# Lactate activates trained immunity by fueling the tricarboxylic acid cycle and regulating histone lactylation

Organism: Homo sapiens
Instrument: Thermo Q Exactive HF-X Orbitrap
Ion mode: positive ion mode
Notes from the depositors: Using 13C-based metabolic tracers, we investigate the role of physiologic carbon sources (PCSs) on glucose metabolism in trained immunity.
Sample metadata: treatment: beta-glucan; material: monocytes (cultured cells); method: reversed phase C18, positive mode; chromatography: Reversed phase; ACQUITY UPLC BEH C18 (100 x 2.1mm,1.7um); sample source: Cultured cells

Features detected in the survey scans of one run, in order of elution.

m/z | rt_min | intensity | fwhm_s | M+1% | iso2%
918.3945 | 4.62 | 2.4e4 | 3 | 44 | 13
950.8906 | 4.62 | 2.0e4 | 20 | - | -
1047.4378 | 4.62 | 1.7e4 | 3 | 40 | 18
652.3379 | 4.62 | 7.9e3 | 3 | 32 | -
813.7506 | 4.62 | 7.8e3 | 5 | 99 | -
671.3531 | 4.62 | 7.0e3 | 9 | 25 | -
993.3042 | 4.63 | 4.3e4 | 19 | 32 | -
950.4897 | 4.63 | 3.5e4 | 22 | 9 | -
791.7414 | 4.63 | 2.3e4 | 17 | - | -
924.8792 | 4.63 | 1.2e4 | 8 | - | -
679.6380 | 4.63 | 9.8e3 | 3 | - | -
849.4288 | 4.64 | 1.1e4 | 3 | 109 | -
971.4773 | 4.64 | 1.7e4 | 5 | 62 | 24
807.8939 | 4.64 | 9.0e3 | 3 | 70 | -
670.9518 | 4.64 | 6.9e3 | 4 | - | -
790.3353 | 4.65 | 1.6e4 | 4 | 92 | -
665.2888 | 4.65 | 1.3e4 | 4 | 93 | -
951.0910 | 4.65 | 1.1e4 | 5 | - | -
770.3977 | 4.65 | 8.2e3 | 4 | 54 | -
696.3550 | 4.66 | 2.8e4 | 4 | 44 | -
813.5838 | 4.66 | 9.0e3 | 5 | 95 | -
977.0994 | 4.66 | 6.4e3 | 4 | - | -
664.6449 | 4.66 | 9.2e3 | 4 | 88 | -
792.9105 | 4.66 | 8.0e3 | 12 | - | -
759.3762 | 4.67 | 1.2e4 | 4 | 92 | -
671.1524 | 4.68 | 7.1e3 | 4 | - | -
709.6473 | 4.69 | 1.3e4 | 15 | - | -
1019.7142 | 4.69 | 6.3e3 | 3 | - | -
1018.9149 | 4.69 | 6.1e3 | 8 | - | -
710.3630 | 4.70 | 2.1e4 | 15 | - | -
820.4194 | 4.70 | 1.4e4 | 3 | 75 | -
875.0516 | 4.70 | 1.1e4 | 25 | - | -
670.8332 | 4.70 | 6.7e3 | 3 | 62 | -
681.3311 | 4.70 | 9.9e3 | 4 | 80 | -
763.3972 | 4.70 | 7.4e3 | 4 | 67 | -
747.6859 | 4.70 | 6.5e3 | 5 | 143 | -
701.9646 | 4.71 | 1.9e4 | 8 | - | -
849.2616 | 4.71 | 7.6e3 | 7 | 135 | -
877.2043 | 4.71 | 6.4e3 | 3 | - | -
688.6726 | 4.72 | 2.1e4 | 3 | 112 | -
733.3852 | 4.72 | 1.3e4 | 4 | 86 | -
675.8024 | 4.72 | 6.2e3 | 4 | 86 | -
686.3345 | 4.72 | 6.2e3 | 6 | - | -
699.2668 | 4.74 | 8.4e3 | 3 | 71 | -
701.5631 | 4.75 | 9.6e3 | 10 | - | -
774.3689 | 4.75 | 8.6e3 | 2 | - | -
658.2362 | 4.75 | 8.1e3 | 4 | - | -
950.4508 | 4.76 | 1.3e4 | 4 | 102 | -
841.7251 | 4.76 | 1.2e4 | 3 | 117 | -
722.8668 | 4.76 | 8.4e3 | 3 | 65 | -
702.3657 | 4.76 | 6.4e3 | 8 | - | -
787.4299 | 4.77 | 1.1e4 | 4 | 40 | -
906.0812 | 4.77 | 9.7e3 | 3 | 152 | -
642.3222 | 4.77 | 9.7e3 | 3 | 55 | -
1036.8429 | 4.77 | 7.1e3 | 4 | - | -
850.7618 | 4.77 | 6.7e3 | 6 | - | -
777.8829 | 4.78 | 3.3e4 | 4 | 54 | -
701.7640 | 4.78 | 1.7e4 | 12 | - | -
803.7119 | 4.78 | 1.3e4 | 4 | 143 | -
702.1650 | 4.78 | 9.5e3 | 9 | - | -
850.4278 | 4.78 | 8.8e3 | 8 | - | -
658.3225 | 4.79 | 2.2e4 | 4 | 33 | -
777.6322 | 4.79 | 2.1e4 | 4 | 136 | -
839.3950 | 4.79 | 7.8e4 | 4 | 41 | 8
839.0739 | 4.79 | 3.6e4 | 28 | - | -
788.1688 | 4.79 | 2.8e4 | 28 | - | -
761.8952 | 4.79 | 2.8e4 | 4 | 72 | -
666.3452 | 4.79 | 2.6e4 | 4 | 33 | -
808.1457 | 4.79 | 2.3e4 | 28 | - | -
856.8229 | 4.79 | 1.2e4 | 7 | - | -
746.0349 | 4.79 | 1.0e4 | 4 | 120 | -
840.3720 | 4.79 | 7.5e3 | 3 | - | -
706.3967 | 4.80 | 8.2e3 | 3 | - | -
857.0223 | 4.81 | 2.5e4 | 11 | - | -
650.3139 | 4.81 | 2.1e4 | 3 | - | -
840.0787 | 4.81 | 1.8e4 | 26 | - | -
714.3535 | 4.81 | 9.5e3 | 8 | - | -
886.0888 | 4.81 | 8.5e3 | 23 | - | -
701.8216 | 4.81 | 8.4e3 | 4 | 80 | -
990.9793 | 4.81 | 7.3e3 | 4 | - | -
991.2297 | 4.82 | 7.1e3 | 7 | - | -
833.8594 | 4.82 | 1.5e4 | 4 | 106 | -
793.1841 | 4.82 | 1.3e4 | 5 | - | -
655.2750 | 4.82 | 1.1e4 | 3 | 34 | -
793.3847 | 4.82 | 8.2e3 | 4 | - | -
792.7833 | 4.82 | 6.3e3 | 4 | 51 | -
759.3720 | 4.83 | 2.9e4 | 6 | - | -
792.9840 | 4.83 | 1.1e4 | 6 | - | -
991.4801 | 4.83 | 8.6e3 | 4 | - | -
837.0740 | 4.83 | 7.8e3 | 17 | - | -
899.0878 | 4.83 | 7.4e3 | 3 | 141 | -
688.8387 | 4.83 | 6.7e3 | 3 | 89 | -
758.9711 | 4.84 | 6.8e4 | 6 | 4 | -
758.7708 | 4.84 | 6.7e4 | 6 | 14 | -
948.4626 | 4.84 | 6.4e4 | 6 | 11 | -
948.2122 | 4.84 | 5.3e4 | 6 | 84 | -
816.7302 | 4.84 | 4.7e4 | 4 | 111 | -
948.9637 | 4.84 | 2.7e4 | 6 | - | -
759.5723 | 4.84 | 1.6e4 | 7 | - | -
646.2766 | 4.84 | 7.0e3 | 4 | 72 | -
759.1715 | 4.85 | 5.2e4 | 6 | - | -
947.9617 | 4.85 | 2.7e4 | 6 | - | -
738.7003 | 4.85 | 1.2e4 | 3 | 113 | -
756.7066 | 4.85 | 9.2e3 | 4 | 112 | -
875.8907 | 4.85 | 4.1e4 | 4 | 102 | -
842.0823 | 4.85 | 8.5e3 | 25 | - | -
809.1489 | 4.85 | 7.9e3 | 24 | - | -
758.5703 | 4.86 | 3.5e4 | 5 | - | -
715.0203 | 4.86 | 6.7e3 | 4 | - | -
780.0362 | 4.87 | 1.1e4 | 5 | 96 | -
858.0230 | 4.87 | 1.1e4 | 9 | - | -
857.6219 | 4.87 | 3.1e4 | 8 | - | -
642.2454 | 4.87 | 9.8e3 | 3 | 59 | -
884.4039 | 4.87 | 6.8e3 | 4 | - | -
687.3478 | 4.88 | 1.0e4 | 4 | 71 | -
783.8778 | 4.88 | 9.2e3 | 3 | 93 | -
778.7150 | 4.88 | 7.9e3 | 4 | 128 | -
858.2229 | 4.88 | 7.8e3 | 5 | - | -
826.8516 | 4.89 | 8.4e3 | 3 | 87 | -
857.4223 | 4.89 | 3.7e4 | 12 | - | -
733.8271 | 4.89 | 1.1e4 | 4 | 79 | -
714.5196 | 4.89 | 1.1e4 | 5 | 93 | -
714.6869 | 4.89 | 9.9e3 | 8 | - | -
795.1442 | 4.89 | 9.9e3 | 5 | - | -
759.7082 | 4.89 | 7.0e3 | 3 | 174 | -
722.8359 | 4.90 | 7.2e4 | 4 | 79 | -
857.2223 | 4.90 | 3.8e4 | 12 | - | -
857.8218 | 4.90 | 2.5e4 | 8 | - | -
795.3941 | 4.90 | 1.6e4 | 5 | 68 | -
715.3559 | 4.90 | 1.1e4 | 4 | 52 | -
745.3659 | 4.90 | 9.4e3 | 3 | 63 | -
658.8376 | 4.91 | 7.2e3 | 5 | 60 | -
795.6437 | 4.92 | 1.5e4 | 6 | - | -
845.4382 | 4.93 | 6.9e3 | 7 | - | -
879.4205 | 4.93 | 1.2e4 | 3 | 103 | -
676.7520 | 4.94 | 6.8e3 | 6 | - | -
796.1443 | 4.94 | 6.7e3 | 5 | - | -
666.3229 | 4.95 | 1.7e4 | 5 | 79 | -
998.9779 | 4.95 | 1.3e4 | 4 | 94 | -
693.5684 | 4.95 | 9.5e3 | 8 | - | -
953.4400 | 4.95 | 7.6e3 | 2 | 46 | -
777.3999 | 4.95 | 1.7e4 | 4 | 75 | -
693.7688 | 4.95 | 1.7e4 | 8 | - | -
693.9694 | 4.95 | 1.4e4 | 7 | - | -
676.3512 | 4.95 | 1.1e4 | 8 | - | -
722.8663 | 4.95 | 7.8e3 | 4 | 73 | -
777.4333 | 4.95 | 6.5e3 | 3 | - | -
746.1488 | 4.96 | 7.1e3 | 3 | 46 | -
691.3319 | 4.97 | 1.9e4 | 4 | 28 | -
933.8997 | 4.97 | 1.5e4 | 4 | 97 | -
676.5515 | 4.97 | 1.1e4 | 5 | - | -
923.6668 | 4.97 | 7.6e3 | 4 | - | -
663.6699 | 4.98 | 5.1e4 | 4 | 108 | -
648.2652 | 4.98 | 1.6e4 | 4 | 30 | -
713.8651 | 4.98 | 1.1e4 | 4 | 73 | -
694.1695 | 4.98 | 9.7e3 | 7 | - | -
676.1507 | 4.98 | 7.3e3 | 5 | - | -
770.3758 | 4.99 | 6.7e3 | 4 | 80 | -
923.4166 | 4.99 | 6.3e3 | 3 | 176 | -
706.9458 | 4.99 | 1.0e4 | 5 | 39 | -
707.7477 | 4.99 | 8.3e3 | 6 | - | -
707.1464 | 5.00 | 2.0e4 | 6 | - | -
657.1527 | 5.00 | 9.4e3 | 6 | - | -
821.4396 | 5.01 | 2.2e4 | 4 | - | -
883.6811 | 5.01 | 1.6e4 | 6 | 34 | -
821.1890 | 5.01 | 1.0e4 | 6 | 78 | -
883.4307 | 5.01 | 9.8e3 | 5 | 169 | -
695.8193 | 5.01 | 6.2e3 | 4 | 75 | -
657.5539 | 5.01 | 2.0e4 | 5 | - | -
821.6907 | 5.01 | 1.7e4 | 6 | - | -
799.9324 | 5.01 | 8.7e3 | 5 | - | -
669.3379 | 5.02 | 1.2e5 | 4 | 71 | -
707.3469 | 5.02 | 1.9e4 | 6 | - | -
774.4192 | 5.02 | 1.9e4 | 4 | 50 | -
657.7544 | 5.02 | 1.6e4 | 4 | - | -
860.3744 | 5.02 | 1.2e4 | 3 | 88 | -
821.9411 | 5.02 | 1.1e4 | 6 | - | -
799.6819 | 5.02 | 9.3e3 | 5 | - | -
787.3549 | 5.02 | 8.2e3 | 6 | 77 | -
651.3463 | 5.02 | 6.7e3 | 4 | 72 | -
657.9552 | 5.02 | 6.7e3 | 4 | - | -
657.3534 | 5.03 | 1.6e4 | 5 | - | -
707.5474 | 5.03 | 1.4e4 | 5 | - | -
884.1829 | 5.03 | 1.1e4 | 5 | - | -
774.1685 | 5.03 | 1.1e4 | 5 | 133 | -
763.3244 | 5.05 | 2.7e4 | 4 | 37 | 9
875.9166 | 5.06 | 2.4e4 | 4 | 96 | -
694.9852 | 5.06 | 1.2e4 | 3 | 109 | -
691.3503 | 5.06 | 7.9e3 | 4 | 83 | -
729.3683 | 5.06 | 7.1e3 | 3 | 62 | -
744.3769 | 5.08 | 6.6e3 | 3 | 52 | -
718.8775 | 5.10 | 1.2e4 | 4 | 65 | -
764.9024 | 5.10 | 1.0e4 | 3 | 85 | -
813.4201 | 5.11 | 8.5e3 | 6 | - | -
651.8370 | 5.11 | 7.7e3 | 4 | 85 | -
665.9752 | 5.13 | 7.6e3 | 5 | - | -
688.8733 | 5.13 | 1.7e4 | 4 | 71 | -
675.3613 | 5.13 | 8.5e3 | 4 | 89 | -
669.8301 | 5.14 | 3.8e4 | 4 | 55 | -
828.7565 | 5.14 | 9.0e3 | 2 | - | -
688.8084 | 5.15 | 1.3e4 | 4 | 63 | -
885.9168 | 5.15 | 6.3e3 | 4 | 134 | -
651.3525 | 5.15 | 1.1e4 | 4 | 132 | -
691.0381 | 5.15 | 8.2e3 | 3 | 122 | -
665.0078 | 5.15 | 7.1e3 | 3 | - | -
684.8788 | 5.15 | 6.5e3 | 3 | 71 | -
698.3363 | 5.16 | 2.0e4 | 3 | 54 | -
767.1328 | 5.16 | 1.2e4 | 5 | 55 | -
702.4024 | 5.16 | 7.2e3 | 3 | 32 | -
663.8665 | 5.17 | 3.4e4 | 3 | 76 | -
766.8823 | 5.17 | 7.2e3 | 4 | 145 | -
714.1251 | 5.17 | 8.5e3 | 6 | 68 | -
713.8747 | 5.19 | 8.1e3 | 5 | 100 | -
724.3924 | 5.19 | 3.1e4 | 4 | 84 | -
821.7571 | 5.19 | 7.5e3 | 4 | 88 | -
990.4415 | 5.20 | 2.6e4 | 4 | 93 | -
660.6302 | 5.20 | 1.4e4 | 4 | 99 | -
653.2906 | 5.20 | 1.1e4 | 4 | 77 | -
717.3694 | 5.21 | 6.2e3 | 5 | - | -
717.8710 | 5.22 | 1.0e4 | 6 | - | -
712.6703 | 5.22 | 8.8e3 | 5 | 104 | -
742.1459 | 5.23 | 1.6e4 | 4 | 130 | -
717.6200 | 5.23 | 9.5e3 | 5 | 61 | -
853.8854 | 5.23 | 6.2e3 | 3 | 93 | -
742.3970 | 5.24 | 2.7e4 | 5 | 50 | -
648.3798 | 5.25 | 2.5e4 | 3 | 30 | -
775.7449 | 5.25 | 1.9e4 | 4 | 71 | -
665.3391 | 5.25 | 1.3e4 | 4 | 79 | -
694.8741 | 5.25 | 7.5e3 | 4 | - | -
666.3432 | 5.25 | 1.5e4 | 4 | - | -
677.3768 | 5.25 | 1.2e4 | 4 | 77 | -
921.4356 | 5.25 | 9.0e3 | 4 | 89 | -
729.3522 | 5.25 | 8.7e3 | 4 | 33 | -
851.6574 | 5.25 | 7.2e3 | 4 | 61 | -
741.8990 | 5.25 | 6.9e3 | 3 | - | -
778.3931 | 5.25 | 6.7e3 | 5 | - | -
775.4107 | 5.27 | 2.1e4 | 4 | 39 | -
658.2863 | 5.27 | 1.3e4 | 4 | 40 | 18
643.8728 | 5.27 | 9.9e3 | 3 | - | -
666.5946 | 5.27 | 9.0e3 | 6 | - | -
788.4502 | 5.27 | 7.4e3 | 4 | - | -
666.0933 | 5.27 | 6.2e3 | 6 | - | -
772.3536 | 5.28 | 4.4e4 | 3 | 77 | -
777.8928 | 5.28 | 1.1e4 | 4 | 41 | -
855.4386 | 5.28 | 7.6e3 | 3 | - | -
795.3309 | 5.28 | 7.3e3 | 3 | 56 | -
770.3397 | 5.28 | 7.2e3 | 3 | 69 | -
773.3484 | 5.28 | 5.9e4 | 3 | 42 | 8
702.3701 | 5.28 | 9.7e3 | 4 | 121 | -
851.9022 | 5.29 | 2.3e4 | 4 | 82 | -
727.1348 | 5.29 | 1.2e4 | 4 | 49 | -
962.4376 | 5.29 | 1.2e4 | 4 | 136 | -
783.8511 | 5.29 | 9.8e3 | 3 | 71 | -
727.3856 | 5.30 | 9.1e3 | 6 | - | -
854.9383 | 5.30 | 7.6e3 | 7 | 43 | -
673.3745 | 5.30 | 7.3e3 | 5 | - | -
944.7830 | 5.30 | 6.8e3 | 3 | 116 | -
726.8842 | 5.30 | 6.3e3 | 6 | 52 | -
757.3712 | 5.31 | 1.0e4 | 4 | 48 | 46
1019.4895 | 5.31 | 9.6e3 | 3 | 70 | -
679.9946 | 5.32 | 1.3e4 | 4 | - | -
779.3892 | 5.32 | 6.3e3 | 6 | - | -
745.3817 | 5.32 | 9.0e3 | 4 | 59 | -
863.4492 | 5.33 | 1.4e4 | 5 | 15 | 22
773.1628 | 5.33 | 1.3e4 | 5 | 146 | -
734.8222 | 5.33 | 1.2e4 | 3 | 71 | -
705.8279 | 5.33 | 7.1e3 | 3 | 89 | -
863.6999 | 5.34 | 1.2e4 | 4 | - | -
887.4350 | 5.34 | 7.6e3 | 2 | 48 | -
779.4088 | 5.34 | 7.4e3 | 3 | 75 | -
773.4137 | 5.34 | 2.3e4 | 4 | 54 | -
741.9688 | 5.35 | 8.4e3 | 5 | - | -
667.8057 | 5.36 | 7.1e4 | 4 | 71 | -
863.9506 | 5.36 | 1.0e4 | 5 | - | -
648.8976 | 5.36 | 6.7e3 | 3 | 45 | -
725.3346 | 5.37 | 2.0e4 | 4 | 36 | -
923.4841 | 5.37 | 9.4e3 | 3 | 84 | -
796.3716 | 5.38 | 1.1e4 | 3 | 42 | -
742.1696 | 5.38 | 8.6e3 | 6 | - | -
893.8513 | 5.38 | 7.4e3 | 6 | - | -
858.9105 | 5.38 | 6.7e3 | 4 | 110 | -
692.4054 | 5.38 | 1.7e4 | 4 | 39 | -
642.9871 | 5.39 | 7.8e3 | 4 | 109 | -
966.4509 | 5.39 | 7.7e3 | 3 | 109 | -
756.3763 | 5.39 | 7.3e3 | 4 | - | -
806.5690 | 5.41 | 1.0e5 | 2 | 46 | 16
810.6006 | 5.41 | 5.0e4 | 2 | 48 | -
782.5689 | 5.41 | 3.0e4 | 2 | 48 | -
758.5683 | 5.41 | 2.4e4 | 2 | 58 | -
760.5849 | 5.41 | 2.3e4 | 2 | 49 | -
786.6001 | 5.41 | 2.2e4 | 2 | 51 | -
680.3226 | 5.41 | 2.1e4 | 5 | 99 | -
830.5695 | 5.41 | 1.6e4 | 2 | 60 | -
1019.9817 | 5.41 | 1.3e4 | 4 | 110 | -
836.6140 | 5.41 | 1.2e4 | 2 | - | -
790.5739 | 5.41 | 1.1e4 | 2 | - | -
678.3675 | 5.41 | 8.6e3 | 4 | 118 | -
875.1906 | 5.41 | 7.0e3 | 5 | - | -
887.9449 | 5.41 | 6.8e3 | 3 | - | -
727.9769 | 5.42 | 1.1e4 | 3 | 89 | -
765.3326 | 5.42 | 1.1e4 | 3 | 45 | -
837.9150 | 5.42 | 1.0e4 | 4 | 90 | -
807.8820 | 5.42 | 9.7e3 | 3 | 64 | -
781.4447 | 5.42 | 7.5e3 | 3 | 38 | -
874.9408 | 5.42 | 6.5e3 | 4 | 69 | -
799.3649 | 5.42 | 2.3e4 | 3 | 47 | -
985.1082 | 5.42 | 6.7e3 | 5 | - | -
814.9276 | 5.43 | 1.8e4 | 4 | 83 | -
646.8819 | 5.43 | 1.6e4 | 3 | 64 | -
700.3512 | 5.43 | 1.1e4 | 4 | - | -
743.3930 | 5.44 | 1.9e4 | 4 | 36 | -
904.4703 | 5.44 | 7.1e3 | 5 | 132 | -
676.0091 | 5.44 | 6.6e4 | 4 | 106 | -
984.4401 | 5.44 | 7.1e3 | 2 | 145 | -
883.4035 | 5.44 | 6.2e3 | 2 | 33 | -
657.7014 | 5.45 | 8.0e3 | 4 | 94 | -
642.3817 | 5.46 | 1.3e4 | 4 | 35 | -
652.4111 | 5.47 | 4.1e4 | 4 | 34 | 8
853.4301 | 5.47 | 9.8e3 | 4 | 102 | -
779.7522 | 5.47 | 8.3e3 | 4 | 107 | -
640.8036 | 5.47 | 2.6e4 | 4 | 84 | -
668.2975 | 5.47 | 1.7e4 | 3 | 66 | -
699.8810 | 5.47 | 8.2e3 | 4 | - | -
738.3125 | 5.47 | 6.9e3 | 4 | 141 | -
769.7230 | 5.48 | 1.4e4 | 4 | 120 | -
767.3829 | 5.48 | 8.3e3 | 4 | 109 | -
844.8229 | 5.48 | 6.4e3 | 7 | - | -
834.3624 | 5.49 | 2.4e4 | 3 | 35 | 9
802.9021 | 5.49 | 2.1e4 | 4 | 78 | -
655.8491 | 5.49 | 9.8e3 | 4 | - | -
845.0238 | 5.49 | 9.2e3 | 4 | - | -
654.3493 | 5.49 | 8.2e3 | 3 | 51 | -
915.4772 | 5.49 | 6.5e3 | 3 | - | -
699.3796 | 5.49 | 1.0e4 | 4 | - | -
769.4443 | 5.49 | 9.1e3 | 4 | 42 | -
827.8187 | 5.50 | 1.5e4 | 7 | - | -
736.4320 | 5.50 | 1.3e4 | 4 | 34 | -
689.6948 | 5.50 | 3.0e4 | 4 | 24 | -
690.3633 | 5.50 | 1.9e4 | 4 | - | -
702.8604 | 5.51 | 3.0e4 | 4 | 67 | -
740.7131 | 5.52 | 2.5e4 | 4 | 114 | -
859.4516 | 5.52 | 1.2e4 | 4 | 55 | -
828.0193 | 5.52 | 8.7e3 | 5 | - | -
690.6212 | 5.52 | 7.1e3 | 4 | 54 | -
690.0289 | 5.52 | 2.9e4 | 4 | 12 | -
827.6182 | 5.52 | 2.1e4 | 7 | - | -
827.4178 | 5.52 | 2.0e4 | 6 | - | -
645.0913 | 5.52 | 1.6e4 | 4 | 48 | -
644.8407 | 5.52 | 1.3e4 | 4 | 114 | -
817.4474 | 5.52 | 1.2e4 | 5 | 158 | -
736.3990 | 5.52 | 6.5e3 | 4 | 52 | -
827.2171 | 5.53 | 7.8e3 | 7 | - | -
687.8586 | 5.53 | 7.1e3 | 3 | 115 | -
688.1092 | 5.54 | 9.7e3 | 3 | - | -
744.4133 | 5.54 | 8.3e3 | 4 | - | -
859.9542 | 5.54 | 6.1e3 | 3 | 106 | -
844.4761 | 5.54 | 1.4e4 | 3 | 46 | -
901.9568 | 5.54 | 1.1e4 | 4 | 103 | -
845.3989 | 5.54 | 1.0e4 | 4 | 63 | -
813.4356 | 5.54 | 9.4e3 | 4 | 101 | -
843.4505 | 5.54 | 8.1e3 | 4 | 75 | -
666.1016 | 5.54 | 7.8e3 | 6 | 108 | -
747.0467 | 5.54 | 7.8e3 | 4 | 127 | -
666.8534 | 5.54 | 7.7e3 | 4 | - | -
694.6142 | 5.55 | 2.3e4 | 5 | 42 | -
694.3637 | 5.55 | 1.5e4 | 5 | 120 | -
734.8910 | 5.56 | 1.1e4 | 4 | - | -
676.3285 | 5.56 | 6.8e3 | 4 | 61 | -
978.5158 | 5.56 | 6.4e3 | 4 | 116 | -
662.6003 | 5.56 | 1.3e5 | 4 | 116 | -
663.3522 | 5.56 | 6.9e4 | 4 | - | -
883.1306 | 5.56 | 4.9e4 | 4 | 130 | -
763.8365 | 5.56 | 3.2e4 | 4 | 84 | -
734.3892 | 5.56 | 2.7e4 | 4 | 14 | -
662.8509 | 5.57 | 1.8e5 | 4 | 6 | -
734.1383 | 5.57 | 1.8e4 | 4 | 96 | -
712.3798 | 5.57 | 1.7e4 | 4 | - | -
666.3518 | 5.57 | 1.2e4 | 4 | - | -
713.1320 | 5.57 | 1.2e4 | 4 | - | -
888.4125 | 5.57 | 1.2e4 | 3 | 43 | -
707.8876 | 5.57 | 1.1e4 | 4 | 95 | -
949.5037 | 5.57 | 7.7e3 | 4 | - | -
676.0779 | 5.57 | 7.1e3 | 5 | 64 | -
679.0669 | 5.58 | 6.5e3 | 6 | - | -
747.3307 | 5.59 | 4.8e4 | 4 | 38 | 9
712.6305 | 5.59 | 2.7e4 | 5 | - | -
696.4368 | 5.59 | 2.0e4 | 4 | 33 | -
704.3608 | 5.59 | 2.0e4 | 4 | 45 | 15
851.1294 | 5.59 | 1.8e4 | 3 | 125 | -
712.8814 | 5.59 | 1.8e4 | 6 | - | -
684.6657 | 5.59 | 7.2e3 | 3 | - | -
713.3830 | 5.59 | 6.6e3 | 4 | - | -
915.6758 | 5.59 | 6.3e3 | 3 | - | -
1041.6305 | 5.59 | 6.3e3 | 5 | - | -
679.4100 | 5.59 | 6.3e3 | 4 | - | -
687.3663 | 5.60 | 2.1e4 | 4 | 39 | -
679.3637 | 5.60 | 1.6e4 | 4 | 78 | -
949.8383 | 5.60 | 1.0e4 | 4 | 88 | -
918.4933 | 5.60 | 7.5e3 | 4 | 51 | -
729.3868 | 5.60 | 7.1e3 | 4 | 85 | -
